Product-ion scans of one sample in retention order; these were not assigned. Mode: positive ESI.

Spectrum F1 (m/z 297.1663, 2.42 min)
(95.084,120) (97.068,90) (119.086,87) (144.066,85) (161.094,105) (191.155,111) (221.121,87) (235.141,82) (279.155,111) (288.094,96)
(289.058,85) (289.092,90) (295.151,140) (297.167,1000)

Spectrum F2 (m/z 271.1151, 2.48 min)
(125.093,42) (153.090,48) (179.067,36) (189.069,33) (201.079,36) (229.012,45) (237.061,41) (240.282,32) (247.023,327) (247.967,45)
(248.028,60) (249.068,32) (265.034,102) (271.114,1000)

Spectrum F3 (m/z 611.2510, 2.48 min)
(242.129,65) (295.119,79) (295.150,79) (297.171,100) (301.104,75) (337.112,95) (365.137,150) (366.138,68) (421.181,156) (422.191,68)
(439.157,95) (451.194,84) (593.247,91) (611.251,1000)

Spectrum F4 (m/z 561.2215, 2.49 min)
(195.032,47) (213.042,183) (231.054,416) (232.055,47) (249.064,326) (250.065,34) (337.103,44) (387.134,1000) (388.135,172) (389.134,52)
(405.139,48) (527.164,32)

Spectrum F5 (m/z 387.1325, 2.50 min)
(163.109,51) (177.053,60) (195.034,149) (213.045,251) (231.054,668) (249.011,64) (249.064,689) (290.125,79) (295.028,51) (363.171,51)
(370.128,60) (385.166,55) (385.214,89) (387.132,1000)

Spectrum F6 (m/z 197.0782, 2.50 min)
(99.047,41) (105.032,185) (126.047,48) (136.123,55) (136.934,64) (149.093,59) (153.128,46) (157.092,53) (161.082,73) (170.060,87)
(173.065,64) (181.024,84) (185.022,55) (197.076,1000)

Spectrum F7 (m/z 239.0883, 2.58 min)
(84.081,65) (95.091,96) (120.054,70) (127.036,67) (151.077,77) (163.075,154) (164.071,190) (182.080,67) (218.162,65) (220.098,75)
(223.131,89) (226.941,65) (237.039,70) (239.090,1000)

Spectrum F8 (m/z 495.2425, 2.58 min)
(156.011,52) (202.098,52) (211.076,107) (233.078,64) (237.092,48) (248.083,51) (248.138,53) (249.092,68) (283.159,68) (295.135,73)
(313.142,70) (437.243,142) (443.114,55) (495.243,1000)

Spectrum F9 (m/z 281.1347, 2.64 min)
(107.053,54) (122.994,71) (124.049,56) (139.039,95) (140.043,48) (165.088,62) (171.113,54) (218.020,53) (235.097,54) (253.031,67)
(263.168,51) (265.142,57) (279.123,66) (281.135,1000)

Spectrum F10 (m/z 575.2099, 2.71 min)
(183.097,23) (249.112,62) (250.112,27) (251.123,33) (265.140,27) (269.134,27) (337.100,78) (338.110,26) (365.142,60) (467.170,31)
(495.158,27) (572.212,52) (572.698,39) (575.209,1000)

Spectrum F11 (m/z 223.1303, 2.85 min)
(83.054,86) (135.080,60) (137.066,60) (145.098,65) (147.111,50) (163.031,65) (165.053,67) (165.067,67) (180.039,58) (180.088,73)
(186.127,78) (193.979,50) (205.090,52) (223.132,1000)

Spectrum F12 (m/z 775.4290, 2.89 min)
(89.059,13) (122.004,8) (133.083,10) (151.036,9) (155.070,13) (365.097,9) (461.166,8) (584.402,8) (754.436,15) (771.464,16)
(772.300,10) (772.465,12) (773.467,9) (775.429,1000)

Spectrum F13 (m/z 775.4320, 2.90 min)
(155.073,29) (173.078,17) (214.021,12) (295.085,13) (325.112,12) (365.148,18) (388.868,11) (441.108,11) (540.064,14) (566.111,16)
(578.047,13) (771.479,36) (772.470,20) (775.429,1000)

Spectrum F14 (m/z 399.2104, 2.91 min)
(89.059,202) (145.017,57) (149.062,62) (158.928,58) (240.101,52) (254.069,57) (269.031,70) (291.124,58) (292.127,52) (295.119,62)
(388.225,93) (396.701,190) (397.213,122) (399.208,1000)

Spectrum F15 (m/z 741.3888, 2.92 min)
(218.090,41) (230.074,41) (345.084,41) (352.721,42) (366.029,42) (397.181,38) (401.166,75) (405.672,39) (559.212,55) (599.266,49)
(637.189,38) (695.059,43) (738.412,66) (741.388,1000)

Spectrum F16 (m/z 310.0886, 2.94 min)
(107.048,696) (123.080,493) (133.111,609) (167.066,623) (188.068,855) (193.039,478) (202.028,507) (207.101,667) (245.036,609) (247.067,696)
(271.057,478) (289.046,536) (291.104,1000) (308.158,565)

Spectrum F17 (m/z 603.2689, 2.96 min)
(209.049,52) (227.059,187) (245.069,337) (246.074,32) (263.080,394) (264.084,53) (415.163,1000) (416.167,192) (417.168,34) (433.174,52)

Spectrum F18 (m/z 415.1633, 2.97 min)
(153.021,53) (189.045,74) (209.045,100) (215.040,28) (217.083,34) (227.057,280) (245.068,599) (246.077,50) (247.071,29) (263.080,767)
(264.087,61) (281.093,33) (288.121,34) (415.162,1000)

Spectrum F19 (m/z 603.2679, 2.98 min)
(209.050,33) (227.059,137) (245.070,245) (246.073,36) (263.081,374) (264.083,41) (415.164,1000) (416.166,121) (417.169,49) (433.175,48)

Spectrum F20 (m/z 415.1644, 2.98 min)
(190.060,40) (201.122,42) (209.045,136) (227.060,180) (245.036,41) (245.070,499) (246.070,42) (263.079,699) (264.082,54) (281.090,136)
(339.121,45) (358.144,45) (413.200,48) (415.163,1000)

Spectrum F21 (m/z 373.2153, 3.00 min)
(89.060,622) (109.103,127) (133.084,441) (135.114,293) (144.077,362) (149.061,385) (155.105,85) (166.088,199) (177.111,117) (188.101,194)
(193.158,191) (210.118,192) (211.170,1000) (215.022,83)

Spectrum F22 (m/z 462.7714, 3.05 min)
(89.059,761) (133.085,546) (163.070,187) (247.140,215) (277.055,175) (277.103,526) (393.207,327) (432.256,267) (437.236,191) (440.226,219)
(451.786,275) (454.217,259) (454.261,1000) (455.274,183)

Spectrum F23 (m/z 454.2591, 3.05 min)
(89.059,1000) (133.085,337) (161.101,120) (175.096,131) (177.111,241) (239.152,139) (258.158,155) (267.118,174) (283.145,120) (349.175,144)
(393.199,120) (452.138,120) (452.249,150) (454.257,160)

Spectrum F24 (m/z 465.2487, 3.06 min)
(89.059,156) (133.085,83) (177.110,68) (225.142,42) (261.129,49) (393.210,55) (437.240,46) (454.261,272) (454.769,65) (462.239,215)
(462.745,290) (463.196,42) (463.253,64) (465.249,1000)

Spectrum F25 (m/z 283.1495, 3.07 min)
(95.090,101) (109.104,101) (120.079,74) (134.022,72) (145.053,114) (147.081,96) (158.041,81) (203.149,121) (210.071,86) (263.124,89)
(265.093,77) (265.129,96) (267.124,77) (283.152,1000)

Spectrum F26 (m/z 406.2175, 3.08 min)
(89.058,179) (144.082,67) (149.068,55) (164.134,52) (168.074,62) (170.056,52) (180.101,52) (265.083,64) (317.173,62) (325.062,67)
(334.659,53) (385.167,73) (404.166,64) (406.217,1000)

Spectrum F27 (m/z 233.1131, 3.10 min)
(95.087,152) (123.078,159) (142.975,140) (144.068,189) (167.020,134) (197.007,384) (208.104,165) (211.129,183) (215.027,268) (215.090,201)
(217.115,152) (220.068,159) (231.099,244) (233.112,1000)

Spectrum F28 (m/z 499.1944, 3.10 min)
(149.061,144) (157.103,112) (161.060,121) (177.061,100) (253.119,126) (278.797,138) (301.121,121) (311.070,109) (337.164,100) (398.087,150)
(441.096,100) (496.247,112) (497.162,329) (499.197,1000)

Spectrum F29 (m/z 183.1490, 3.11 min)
(85.066,40) (97.970,72) (98.979,48) (114.966,42) (131.008,41) (156.139,1000) (157.140,56) (159.947,58) (159.968,127) (161.101,129)
(169.057,41) (172.053,49) (175.089,41) (183.146,526)

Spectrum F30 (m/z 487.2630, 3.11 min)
(89.061,113) (133.085,74) (233.076,116) (349.172,82) (358.205,54) (437.240,61) (476.267,203) (476.778,97) (484.258,175) (484.298,56)
(484.752,209) (485.264,82) (485.300,59) (487.262,1000)

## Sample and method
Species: Homo sapiens
Instrument: maXis
Material: feces
Title: Danone fermentation study
